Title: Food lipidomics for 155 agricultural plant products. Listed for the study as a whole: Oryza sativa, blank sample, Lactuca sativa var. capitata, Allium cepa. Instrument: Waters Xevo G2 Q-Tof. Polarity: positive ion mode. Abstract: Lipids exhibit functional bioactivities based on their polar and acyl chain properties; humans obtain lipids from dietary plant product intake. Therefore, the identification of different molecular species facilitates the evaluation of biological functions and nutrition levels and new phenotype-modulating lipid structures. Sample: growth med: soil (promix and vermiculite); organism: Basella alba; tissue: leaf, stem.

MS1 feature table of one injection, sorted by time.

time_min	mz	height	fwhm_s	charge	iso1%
0.52	317.200	5.6e2	2	-	-
0.52	207.140	3.5e2	4	-	-
0.52	565.154	3.4e2	4	-	-
0.53	317.211	6.4e2	7	-	-
0.53	562.368	3.4e2	1	-	-
0.53	144.984	8.2e2	3	-	-
0.53	170.130	6.5e2	10	-	-
0.53	773.439	4.9e2	1	-	-
0.53	331.235	4.9e2	4	-	-
0.54	129.103	4.1e2	3	-	-
0.54	772.453	3.9e2	2	-	-
0.54	199.133	5.8e2	3	-	-
0.54	204.140	5.6e2	7	-	-
0.54	128.108	3.3e2	2	-	-
0.56	249.207	9.6e2	2	1	25
0.56	772.439	6.8e2	3	-	-
0.56	275.201	5.3e2	4	-	-
0.56	190.958	5.9e2	7	-	-
0.56	144.982	5.6e2	3	-	-
0.56	171.147	7.3e2	6	-	-
0.56	391.280	4.6e2	3	-	-
0.56	111.095	3.4e2	3	-	-
0.57	318.214	3.8e2	2	-	-
0.58	317.217	4.3e2	5	-	-
0.58	772.422	3.7e2	1	-	-
0.58	791.464	3.2e2	1	-	-
0.59	149.025	4.2e2	7	-	-
0.59	170.126	3.5e2	3	-	-
0.59	249.209	1.5e3	4	-	-
0.60	235.169	3.6e2	2	-	-
0.60	790.447	7.8e2	2	-	-
0.60	257.187	5.9e2	4	-	-
0.60	146.982	4.0e2	3	-	-
0.60	147.931	7.4e2	7	-	-
0.61	270.207	1.5e3	3	-	-
0.61	317.200	3.8e2	3	-	-
0.61	283.183	3.4e2	2	-	-
0.62	772.450	4.8e2	4	1	47
0.63	790.456	7.2e2	2	-	-
0.63	790.435	3.7e2	2	-	-
0.63	391.283	3.6e2	1	-	-
0.63	775.469	3.1e2	2	-	-
0.63	169.132	3.3e2	3	-	-
0.64	172.169	3.2e2	4	-	-
0.65	249.205	7.0e2	1	-	-
0.65	111.092	4.0e2	2	-	-
0.66	128.111	3.5e2	2	-	-
0.66	170.126	6.8e2	2	-	-
0.66	184.099	3.9e2	6	-	-
0.67	149.024	7.3e2	2	-	-
0.67	194.110	3.1e2	1	-	-
0.67	190.955	5.9e2	2	-	-
0.67	128.108	3.8e2	3	-	-
0.69	213.146	8.6e2	3	-	-
0.70	181.122	6.8e2	4	-	-
0.70	188.959	6.2e2	7	-	-
0.70	147.935	5.5e2	2	-	-
0.70	129.103	3.9e2	2	-	-
0.70	226.198	8.8e2	4	-	-
0.71	197.003	5.1e2	5	-	-
0.71	128.106	3.2e2	4	-	-
0.71	343.226	6.1e2	3	-	-
0.71	213.190	5.6e2	1	-	-
0.72	149.932	7.2e2	7	-	-
0.72	288.289	9.7e2	4	-	-
0.72	114.092	5.2e2	1	-	-
0.73	190.960	6.6e2	4	-	-
0.73	295.192	3.9e2	2	-	-
0.73	199.169	3.5e2	9	-	-
0.73	141.096	3.4e2	1	-	-
0.74	218.151	1.1e3	1	-	-
0.74	170.128	5.7e2	4	-	-
0.74	155.976	4.3e2	3	-	-
0.74	391.276	4.5e2	2	-	-
0.74	772.446	4.3e2	4	-	-
0.75	213.149	8.9e2	5	1	13
0.76	788.452	3.4e2	1	-	-
0.76	271.138	3.3e2	3	-	-
0.76	219.160	4.5e2	6	-	-
0.76	185.156	3.2e2	3	-	-
0.77	343.226	6.9e2	9	-	-
0.77	228.066	4.6e2	2	-	-
0.77	149.930	6.3e2	3	-	-
0.78	188.959	7.7e2	7	-	-
0.78	234.050	3.2e2	1	-	-
0.78	202.121	1.5e3	2	1	23
0.78	170.133	6.8e2	3	-	-
0.78	244.263	3.2e2	2	-	-
0.79	190.961	7.4e2	4	-	-
0.80	171.150	1.0e3	7	-	-
0.80	111.094	4.5e2	4	-	-
0.81	181.127	3.8e2	5	-	-
0.82	172.960	3.3e2	3	-	-
0.83	202.123	1.5e3	4	-	-
0.83	217.106	4.2e2	4	-	-
0.85	155.975	4.3e2	5	-	-
0.86	171.147	1.0e3	2	-	-
0.86	324.236	3.3e2	2	-	-
0.87	149.932	7.7e2	15	-	-
0.88	288.289	1.2e3	7	-	-
0.89	199.172	4.5e2	3	-	-
0.89	275.200	4.7e2	2	-	-
0.89	209.189	3.7e2	2	-	-
0.89	324.245	3.4e2	1	-	-
0.90	118.086	3.5e2	1	-	-
0.91	144.984	6.1e2	5	-	-
0.91	153.131	4.5e2	2	-	-
0.91	181.125	8.6e2	7	-	-
0.91	188.955	3.8e2	4	-	-
0.91	213.184	3.7e2	4	-	-
0.91	167.101	3.1e2	2	-	-
0.92	275.196	4.9e2	2	-	-
0.92	149.025	4.4e2	2	-	-
0.92	772.429	3.6e2	2	-	-
0.93	227.203	5.4e2	4	-	-
0.93	209.189	3.7e2	3	-	-
0.94	169.129	6.9e2	4	-	-
0.94	171.140	4.9e2	4	-	-
0.94	190.962	4.9e2	5	-	-
0.95	220.172	4.2e2	4	-	-
0.96	188.961	6.0e2	5	-	-
0.96	436.301	4.1e2	2	-	-
0.96	169.134	3.5e2	7	-	-
0.97	153.128	5.7e2	2	-	-
0.97	181.119	4.5e2	7	-	-
0.98	171.150	8.6e2	8	-	-
0.98	317.196	6.4e2	6	-	-
0.98	436.285	4.7e2	4	-	-
0.98	197.001	3.3e2	12	-	-
1.01	149.022	4.0e2	4	-	-
1.02	435.295	1.5e3	8	1	27
1.02	294.205	8.8e2	5	-	-
1.02	199.167	4.4e2	6	-	-
1.02	758.469	3.4e2	4	-	-
1.03	113.070	3.6e2	3	-	-
1.03	111.091	3.4e2	10	-	-
1.04	265.211	4.9e2	2	-	-
1.05	220.168	4.5e2	5	-	-
1.05	294.209	1.1e3	2	-	-
1.06	221.117	1.1e3	4	-	-
1.06	128.109	4.0e2	5	-	-
1.07	149.930	4.7e2	3	-	-
1.07	294.204	7.6e2	2	-	-
1.07	170.125	5.2e2	2	-	-
1.08	277.182	5.9e2	3	-	-
1.09	181.122	3.8e2	3	-	-
1.09	147.932	9.8e2	19	-	-
1.09	190.964	6.0e2	2	-	-
1.09	756.449	3.6e2	2	-	-
1.10	301.218	3.2e2	2	-	-
1.10	149.025	4.4e2	3	-	-
1.11	288.251	3.8e2	4	-	-
1.11	207.173	3.6e2	2	-	-
1.12	183.150	4.6e2	1	-	-
1.12	327.232	3.8e2	5	-	-
1.13	203.107	7.3e2	7	-	-
1.13	149.021	3.6e2	4	-	-
1.13	181.122	3.2e2	5	-	-
1.13	221.120	4.4e2	3	-	-
1.14	111.090	3.5e2	3	-	-
1.14	599.418	8.4e2	2	-	-
1.14	633.427	3.1e2	2	-	-
1.14	227.202	3.1e2	3	-	-
1.15	188.960	7.2e2	9	-	-
1.15	599.390	3.2e2	2	-	-
1.16	391.272	3.8e2	2	-	-
1.16	171.147	8.4e2	4	-	-
1.16	170.130	6.6e2	9	-	-
1.16	288.255	4.3e2	3	-	-
1.16	141.091	4.2e2	1	-	-
1.16	301.213	3.1e2	5	-	-
1.17	128.107	4.4e2	2	-	-
1.17	149.931	9.5e2	10	-	-
1.17	758.456	6.7e2	1	-	-
1.17	118.086	3.2e2	2	-	-
1.18	190.958	6.5e2	6	-	-
1.18	170.127	6.1e2	2	-	-
1.18	144.982	4.5e2	4	-	-
1.19	618.430	4.0e2	2	-	-
1.19	171.148	5.9e2	1	-	-
1.19	772.459	4.2e2	3	-	-
1.19	297.200	4.3e2	5	-	-
1.20	169.132	4.3e2	2	-	-
1.20	279.173	3.9e2	2	-	-
1.20	794.513	3.2e2	3	-	-
1.20	297.193	5.7e2	2	-	-
1.20	309.220	4.0e2	1	-	-
1.21	794.491	4.9e2	1	-	-
1.21	235.167	4.6e2	1	-	-
1.21	601.419	4.2e2	3	-	-
1.21	111.090	4.1e2	3	-	-
1.21	786.461	3.9e2	2	-	-
1.21	615.403	3.6e2	2	-	-
1.21	213.185	3.4e2	3	-	-
1.22	171.151	7.1e2	2	-	-
1.23	129.097	4.4e2	2	-	-
1.24	275.203	3.2e2	2	-	-
1.24	316.287	8.6e2	2	-	-
1.24	316.324	5.5e2	4	-	-
1.24	772.439	5.2e2	2	-	-
